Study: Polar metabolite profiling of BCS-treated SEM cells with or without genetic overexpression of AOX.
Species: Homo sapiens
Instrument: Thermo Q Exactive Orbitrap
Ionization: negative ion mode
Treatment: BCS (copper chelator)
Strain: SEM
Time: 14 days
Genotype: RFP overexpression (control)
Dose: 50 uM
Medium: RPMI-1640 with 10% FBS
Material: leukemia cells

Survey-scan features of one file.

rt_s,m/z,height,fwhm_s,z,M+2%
334,228.008,1.4e6,19,-,-
334,88.218,9.6e5,6,-,-
336,200.013,1.4e6,7,-,-
336,241.974,1.2e6,5,-,-
337,258.100,1.4e6,6,-,-
338,395.189,1.4e6,6,-,-
339,382.965,1.1e6,7,-,-
339,306.842,8.1e5,3,-,-
339,350.008,7.4e5,3,-,-
340,395.051,8.2e5,6,-,-
340,230.008,9.4e5,4,-,-
340,593.982,7.1e5,9,-,-
340,291.974,6.2e5,3,-,-
342,367.007,1.3e6,67,-,-
342,168.008,4.7e5,19,-,-
343,182.999,8.4e5,16,-,-
343,152.985,5.1e5,6,-,-
343,248.973,5.1e5,151,-,-
343,246.023,4.8e5,61,-,-
343,294.993,3.4e5,12,-,-
343,458.903,3.3e5,5,-,-
343,325.185,3.0e5,17,-,-
345,293.176,5.3e5,59,-,-
345,131.091,3.4e5,6,-,-
345,348.996,3.2e5,12,-,-
345,321.001,3.0e5,4,-,-
345,368.010,2.4e5,19,-,-
345,166.015,2.0e5,9,-,-
345,249.150,1.5e5,18,-,-
346,237.124,2.7e5,7,-,-
346,75.009,7.7e5,29,-,-
346,813.926,4.8e5,9,-,-
346,165.997,4.6e5,19,-,-
346,93.034,3.7e5,13,-,-
346,625.951,2.9e5,14,-,-
346,185.987,2.8e5,4,-,-
346,288.917,2.8e5,15,-,-
346,227.202,2.4e5,12,-,-
346,226.018,2.2e5,9,-,-
346,239.060,2.1e5,6,-,-
346,242.176,1.3e5,4,-,-
346,244.007,8.3e4,4,-,-
348,182.995,6.2e5,18,-,-
348,144.030,4.8e5,29,-,-
348,166.054,4.0e5,21,-,-
348,183.987,4.0e5,16,-,-
348,74.991,2.1e5,12,-,-
348,161.009,2.0e5,7,-,-
348,350.993,1.9e5,7,-,-
348,281.248,1.9e5,28,-,-
348,322.981,1.8e5,7,-,-
348,277.145,1.7e5,13,-,-
349,274.000,9.4e5,28,-,-
349,125.047,5.7e5,12,-,-
349,284.268,2.8e5,63,-,-
349,339.200,1.6e5,28,-,-
349,170.009,1.4e5,7,-,-
349,269.249,6.8e4,10,-,-
350,417.949,7.1e4,4,-,-
351,87.045,2.9e5,27,-,-
351,114.020,2.5e5,28,-,-
351,84.332,1.9e5,9,-,-
351,212.002,1.5e5,13,-,-
351,297.154,1.2e5,6,-,-
351,277.944,9.7e4,5,-,-
351,293.996,9.0e4,6,-,-
352,395.186,2.5e5,10,-,-
352,381.989,2.6e5,14,-,-
352,136.040,2.0e5,141,-,-
352,382.982,2.0e5,9,-,-
352,241.020,1.4e5,9,-,-
352,95.980,1.4e5,10,-,-
353,185.155,1.1e5,9,-,-
355,87.009,1.2e6,9,-,-
355,84.332,1.9e5,9,-,-
355,158.127,1.3e5,7,-,-
355,137.036,1.3e5,12,-,-
355,124.018,1.0e5,7,-,-
356,408.046,1.2e6,28,-,-
356,289.037,1.1e6,27,-,-
356,232.974,8.4e5,3,-,-
356,231.982,7.9e5,3,-,-
356,351.978,6.7e5,3,-,-
356,260.987,6.3e5,6,-,-
356,233.981,6.3e5,3,-,-
356,423.059,6.0e5,4,-,-
356,106.996,5.7e5,12,-,-
356,599.019,5.0e5,3,-,-
356,395.176,4.6e5,3,-,-
356,220.179,3.4e5,10,-,-
356,425.003,3.1e5,3,-,-
356,174.984,2.7e5,10,-,-
356,108.003,2.5e5,7,-,-
356,94.996,2.3e5,6,-,-
356,411.047,2.2e5,4,-,-
356,307.048,1.9e5,4,-,-
356,277.021,1.2e5,6,-,-
356,291.007,9.3e4,3,-,-
356,417.949,8.3e4,7,-,-
356,502.979,7.3e4,7,-,-
